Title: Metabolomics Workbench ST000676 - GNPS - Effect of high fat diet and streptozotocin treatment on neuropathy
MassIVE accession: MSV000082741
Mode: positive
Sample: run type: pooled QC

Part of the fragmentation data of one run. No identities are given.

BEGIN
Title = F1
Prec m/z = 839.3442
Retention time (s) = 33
mz	Height (%)
425.136	56
453.167	100
839.342	12
END

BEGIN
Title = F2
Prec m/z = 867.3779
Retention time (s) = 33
mz	Height (%)
453.167	100
454.057	14
454.396	8
454.725	4
454.883	7
867.372	14
END

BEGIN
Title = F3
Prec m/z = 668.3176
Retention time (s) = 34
mz	Height (%)
254.177	5
322.114	5
415.214	7
437.196	100
438.194	22
453.147	4
453.166	7
453.186	5
454.173	11
608.206	4
608.253	6
668.322	41
END

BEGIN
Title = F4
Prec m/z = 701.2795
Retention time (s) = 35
mz	Height (%)
437.195	69
453.166	100
455.175	5
581.238	7
701.287	57
END

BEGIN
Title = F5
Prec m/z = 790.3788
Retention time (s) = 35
mz	Height (%)
105.072	6
267.123	8
281.104	5
387.180	100
404.209	85
432.234	7
437.194	4
438.201	6
453.165	7
454.166	6
790.389	43
END

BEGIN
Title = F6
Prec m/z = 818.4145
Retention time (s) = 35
mz	Height (%)
119.085	10
281.138	6
387.181	30
404.209	19
415.212	100
432.239	53
818.414	26
END

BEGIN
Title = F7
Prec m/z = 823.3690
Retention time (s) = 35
mz	Height (%)
409.163	24
437.194	100
823.370	32
END

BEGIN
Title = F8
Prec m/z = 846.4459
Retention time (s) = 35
mz	Height (%)
119.085	14
135.080	7
281.138	16
295.118	6
397.201	7
415.211	100
432.238	62
846.444	18
END

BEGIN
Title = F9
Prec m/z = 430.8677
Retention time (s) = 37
mz	Height (%)
105.068	5
119.085	9
133.063	100
135.079	4
151.075	6
279.123	22
297.133	82
413.200	5
414.202	13
415.216	10
END

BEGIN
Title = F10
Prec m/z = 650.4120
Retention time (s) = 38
mz	Height (%)
119.088	9
219.174	100
415.210	32
432.236	7
437.185	5
END

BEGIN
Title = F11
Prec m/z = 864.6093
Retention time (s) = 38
mz	Height (%)
297.129	15
415.211	100
416.214	78
417.219	49
432.233	73
433.247	56
434.230	18
434.258	21
437.190	23
448.229	10
450.230	24
450.263	23
451.159	10
453.169	48
454.183	9
478.161	11
479.169	9
864.604	52
END

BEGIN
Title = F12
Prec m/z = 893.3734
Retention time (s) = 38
mz	Height (%)
453.167	100
454.172	6
478.170	6
479.162	99
893.372	56
END

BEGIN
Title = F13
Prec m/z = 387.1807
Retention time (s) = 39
mz	Height (%)
105.070	77
121.064	16
133.066	4
175.014	28
231.079	5
267.125	8
275.070	9
281.101	4
331.131	100
369.211	5
END

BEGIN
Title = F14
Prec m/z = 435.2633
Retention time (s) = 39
mz	Height (%)
119.085	26
120.089	25
121.092	7
135.080	10
136.083	10
137.085	4
283.144	5
284.148	5
417.219	5
418.223	100
END

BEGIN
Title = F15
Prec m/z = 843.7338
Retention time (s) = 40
mz	Height (%)
119.085	12
281.146	8
415.215	87
429.159	6
429.226	7
429.259	8
429.293	13
430.227	12
432.239	45
433.261	6
437.190	8
437.203	5
453.172	100
454.169	8
455.178	15
456.167	22
457.160	10
457.181	10
END

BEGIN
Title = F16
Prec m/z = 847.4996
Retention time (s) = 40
mz	Height (%)
119.085	16
120.088	7
135.080	7
281.139	16
282.142	8
295.118	5
397.201	4
398.205	4
415.211	100
416.216	98
432.238	59
433.243	59
END

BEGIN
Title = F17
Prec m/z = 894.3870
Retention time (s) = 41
mz	Height (%)
415.212	12
416.217	5
437.193	13
438.199	6
453.168	85
454.172	60
455.179	7
479.169	71
480.175	88
858.111	4
894.380	100
END

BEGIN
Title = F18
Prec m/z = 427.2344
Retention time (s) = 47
mz	Height (%)
59.062	21
89.060	1
185.113	1
356.267	2
367.244	1
374.275	2
410.327	2
427.236	100
END

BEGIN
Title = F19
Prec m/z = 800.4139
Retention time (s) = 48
mz	Height (%)
119.085	9
281.140	6
313.121	9
369.182	47
386.209	27
415.212	100
432.238	36
800.416	34
END

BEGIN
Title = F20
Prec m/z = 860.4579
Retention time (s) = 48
mz	Height (%)
119.085	6
415.212	27
429.228	100
432.239	14
446.254	72
END

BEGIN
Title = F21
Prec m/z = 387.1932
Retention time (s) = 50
mz	Height (%)
83.049	4
175.015	23
227.047	3
231.078	5
258.062	3
275.069	7
313.121	12
314.123	41
331.131	73
370.187	72
387.195	100
END

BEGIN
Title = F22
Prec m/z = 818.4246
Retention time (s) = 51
mz	Height (%)
119.084	5
251.125	4
252.132	4
331.130	8
386.209	4
387.191	100
404.217	40
415.211	63
416.213	9
417.219	6
432.239	21
801.395	4
818.431	52
END

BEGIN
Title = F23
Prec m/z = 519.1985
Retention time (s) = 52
mz	Height (%)
416.220	9
437.195	100
459.175	25
502.288	6
519.194	26
END

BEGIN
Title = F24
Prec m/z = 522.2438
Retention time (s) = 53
mz	Height (%)
337.028	9
385.170	4
393.087	34
449.152	100
460.181	4
505.220	15
522.242	25
END

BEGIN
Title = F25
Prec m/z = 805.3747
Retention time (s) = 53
mz	Height (%)
391.177	15
437.195	100
805.372	42
END

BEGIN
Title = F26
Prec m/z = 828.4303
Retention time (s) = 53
mz	Height (%)
119.084	12
263.129	14
397.202	100
414.230	96
415.212	33
432.241	18
437.197	4
828.440	34
END

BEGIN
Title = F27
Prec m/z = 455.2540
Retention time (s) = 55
mz	Height (%)
59.062	39
455.254	100
END

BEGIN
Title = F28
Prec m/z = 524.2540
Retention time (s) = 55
mz	Height (%)
331.131	10
377.093	5
387.194	7
395.103	18
433.155	7
451.165	100
507.230	9
524.259	23
END

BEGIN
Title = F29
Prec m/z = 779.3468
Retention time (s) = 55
mz	Height (%)
365.135	69
437.194	100
779.343	36
END

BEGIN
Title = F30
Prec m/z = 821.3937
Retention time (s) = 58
mz	Height (%)
407.184	90
437.195	100
453.171	9
479.242	7
821.392	62
END

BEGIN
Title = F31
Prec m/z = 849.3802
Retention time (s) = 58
mz	Height (%)
415.233	6
416.218	5
417.213	5
418.224	6
421.201	6
435.166	100
437.198	58
453.169	41
465.223	8
479.241	7
481.215	7
481.245	4
849.380	74
END

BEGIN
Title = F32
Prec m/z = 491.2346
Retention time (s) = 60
mz	Height (%)
59.062	15
119.085	1
283.088	1
409.184	1
429.159	2
429.181	1
432.218	2
447.159	2
455.371	1
456.235	2
473.330	1
489.662	1
491.232	100
END

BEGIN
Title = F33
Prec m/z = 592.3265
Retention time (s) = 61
mz	Height (%)
88.111	9
133.084	4
169.191	2
178.121	4
184.067	5
221.133	2
257.246	2
321.256	2
356.151	2
367.165	2
408.265	2
417.168	2
495.394	7
512.416	36
532.255	2
533.262	2
575.246	4
592.321	100
END

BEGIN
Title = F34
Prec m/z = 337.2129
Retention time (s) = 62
mz	Height (%)
59.062	78
133.065	10
159.118	4
187.112	5
277.145	12
337.212	100
END

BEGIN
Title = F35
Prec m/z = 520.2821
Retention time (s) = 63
mz	Height (%)
184.072	15
185.077	5
217.099	5
447.170	9
502.321	5
503.232	100
END

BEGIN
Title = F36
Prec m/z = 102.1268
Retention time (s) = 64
mz	Height (%)
60.047	100
60.083	19
102.128	71
END

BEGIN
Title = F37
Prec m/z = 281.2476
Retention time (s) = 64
mz	Height (%)
57.072	4
149.023	54
150.026	89
151.027	100
205.083	4
206.088	9
207.092	17
245.226	9
263.237	7
281.247	27
END

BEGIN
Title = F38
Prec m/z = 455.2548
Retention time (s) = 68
mz	Height (%)
59.063	40
455.254	100
END

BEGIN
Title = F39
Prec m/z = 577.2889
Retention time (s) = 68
mz	Height (%)
59.062	6
184.073	9
419.195	5
518.317	11
519.329	100
577.293	87
END

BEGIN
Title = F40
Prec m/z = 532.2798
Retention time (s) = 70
mz	Height (%)
104.107	4
133.084	1
147.081	1
177.109	1
184.073	2
233.194	2
277.217	2
293.186	1
337.269	1
403.226	2
473.211	14
476.263	1
515.362	7
515.394	2
520.349	2
521.330	2
530.581	3
532.280	100
END

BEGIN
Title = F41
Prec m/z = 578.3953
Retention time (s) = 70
mz	Height (%)
184.073	35
520.341	100
578.391	19
END

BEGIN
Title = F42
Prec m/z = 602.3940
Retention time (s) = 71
mz	Height (%)
184.072	23
526.330	4
544.341	100
602.395	17
END

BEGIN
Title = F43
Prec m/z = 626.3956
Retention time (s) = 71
mz	Height (%)
184.073	15
550.331	6
568.341	100
626.395	14
END

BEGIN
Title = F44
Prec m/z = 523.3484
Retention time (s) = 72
mz	Height (%)
86.098	1
124.998	1
184.072	18
185.076	11
186.077	12
187.079	3
443.336	1
505.335	5
521.689	1
523.350	100
END

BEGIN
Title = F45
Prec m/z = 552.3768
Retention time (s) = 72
mz	Height (%)
184.073	11
476.313	6
494.324	100
552.372	17
END

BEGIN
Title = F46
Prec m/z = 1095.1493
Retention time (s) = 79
mz	Height (%)
104.105	1
520.345	1
534.331	1
542.319	1
544.336	1
558.295	1
559.298	1
566.324	1
568.338	6
569.345	11
570.350	8
823.485	1
1063.691	2
1088.666	1
1095.148	100
END

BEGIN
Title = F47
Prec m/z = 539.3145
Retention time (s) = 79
mz	Height (%)
104.108	6
162.947	1
184.074	1
240.099	2
319.195	4
337.271	3
371.187	1
439.201	1
443.259	1
455.184	6
455.206	1
499.207	1
502.255	2
502.330	9
503.320	1
509.775	4
520.339	2
539.315	100
END

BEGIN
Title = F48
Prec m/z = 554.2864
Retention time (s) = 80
mz	Height (%)
104.107	6
184.070	8
383.259	5
385.275	6
413.270	39
483.250	26
496.337	19
503.187	18
507.245	31
542.319	100
543.329	8
544.327	5
554.293	64
END

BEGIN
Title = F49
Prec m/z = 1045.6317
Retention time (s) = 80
mz	Height (%)
520.341	100
544.342	58
568.340	6
1045.634	82
END

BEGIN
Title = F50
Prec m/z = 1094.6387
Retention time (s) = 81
mz	Height (%)
566.323	1
568.339	23
569.343	26
1094.651	100
END

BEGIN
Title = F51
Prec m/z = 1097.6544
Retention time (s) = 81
mz	Height (%)
520.342	8
542.322	8
544.341	8
566.323	12
1039.675	100
1061.667	4
1085.656	18
1097.640	63
END

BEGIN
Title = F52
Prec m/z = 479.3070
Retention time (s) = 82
mz	Height (%)
337.276	13
338.278	100
461.285	18
END

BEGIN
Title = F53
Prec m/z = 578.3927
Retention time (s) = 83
mz	Height (%)
184.073	11
502.331	8
520.342	100
578.395	14
END

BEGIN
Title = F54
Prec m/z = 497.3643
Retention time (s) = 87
mz	Height (%)
124.999	5
184.073	100
185.076	34
479.334	11
END

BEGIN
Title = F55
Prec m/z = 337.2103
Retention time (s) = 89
mz	Height (%)
59.062	100
187.108	5
279.089	8
337.212	58
END

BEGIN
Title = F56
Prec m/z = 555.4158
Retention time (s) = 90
mz	Height (%)
184.073	18
185.076	5
479.332	5
496.340	15
497.344	100
END

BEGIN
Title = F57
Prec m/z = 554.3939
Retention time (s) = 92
mz	Height (%)
184.073	18
478.329	10
496.340	100
554.395	14
END

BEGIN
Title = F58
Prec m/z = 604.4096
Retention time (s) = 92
mz	Height (%)
184.073	11
528.347	5
546.357	100
604.408	16
END

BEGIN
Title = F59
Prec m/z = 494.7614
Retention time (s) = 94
mz	Height (%)
104.105	22
166.060	11
177.114	8
184.073	100
229.001	26
258.111	5
314.284	16
327.233	5
435.180	52
436.169	6
476.310	22
477.212	10
478.335	67
END

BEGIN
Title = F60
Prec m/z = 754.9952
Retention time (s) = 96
mz	Height (%)
184.074	6
459.248	16
478.328	4
496.342	70
497.345	5
518.323	100
519.328	5
754.998	12
END

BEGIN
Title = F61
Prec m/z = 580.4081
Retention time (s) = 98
mz	Height (%)
184.072	34
522.356	100
END

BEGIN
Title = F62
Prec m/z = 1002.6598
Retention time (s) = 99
mz	Height (%)
496.341	22
518.322	14
991.679	100
992.679	19
1002.663	86
END

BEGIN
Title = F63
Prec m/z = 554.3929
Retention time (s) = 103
mz	Height (%)
184.073	13
478.331	8
496.340	100
554.394	15
END

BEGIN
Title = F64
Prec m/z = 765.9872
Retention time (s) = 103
mz	Height (%)
459.250	15
518.320	100
519.324	5
765.990	20
END

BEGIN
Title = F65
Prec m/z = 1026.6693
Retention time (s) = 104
mz	Height (%)
459.249	3
496.341	3
518.321	27
522.361	5
523.360	6
544.339	13
545.343	2
1013.659	45
1014.654	3
1017.700	2
1026.660	100
END

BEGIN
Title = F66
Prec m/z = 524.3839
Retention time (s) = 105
mz	Height (%)
104.107	22
105.110	8
125.000	5
184.073	100
185.076	46
186.077	32
341.296	5
506.353	69
522.696	7
END

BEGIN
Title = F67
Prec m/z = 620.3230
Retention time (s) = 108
mz	Height (%)
104.106	4
162.946	1
184.072	6
236.982	1
321.210	2
441.211	1
445.201	2
457.207	4
501.229	3
504.275	7
522.359	1
560.303	12
618.344	1
618.505	1
620.326	100
END

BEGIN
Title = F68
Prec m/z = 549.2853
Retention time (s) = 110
mz	Height (%)
59.063	12
184.072	79
185.076	17
435.168	4
531.364	12
549.281	100
END

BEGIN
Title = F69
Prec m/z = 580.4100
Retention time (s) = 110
mz	Height (%)
184.073	12
504.347	9
522.357	100
580.410	14
END

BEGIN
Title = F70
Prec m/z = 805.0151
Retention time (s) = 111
mz	Height (%)
485.265	19
544.341	100
545.342	7
805.013	26
END

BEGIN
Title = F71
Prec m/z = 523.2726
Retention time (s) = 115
mz	Height (%)
59.062	7
104.106	21
105.109	6
124.999	4
184.072	100
185.076	28
340.293	6
505.350	59
521.697	6
523.267	21
END

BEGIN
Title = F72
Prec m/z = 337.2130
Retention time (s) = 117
mz	Height (%)
59.062	100
89.059	5
151.097	17
152.099	10
279.088	4
319.195	33
320.292	23
337.210	60
END

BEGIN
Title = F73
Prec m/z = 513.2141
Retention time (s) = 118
mz	Height (%)
457.154	100
513.217	45
END

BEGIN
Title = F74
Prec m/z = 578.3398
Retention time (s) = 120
mz	Height (%)
88.112	19
184.073	4
229.005	2
279.157	2
393.087	2
435.170	8
449.150	2
457.196	1
491.237	1
502.340	1
518.312	1
519.310	5
520.344	22
522.349	1
533.285	1
548.313	2
561.279	2
578.339	100
END
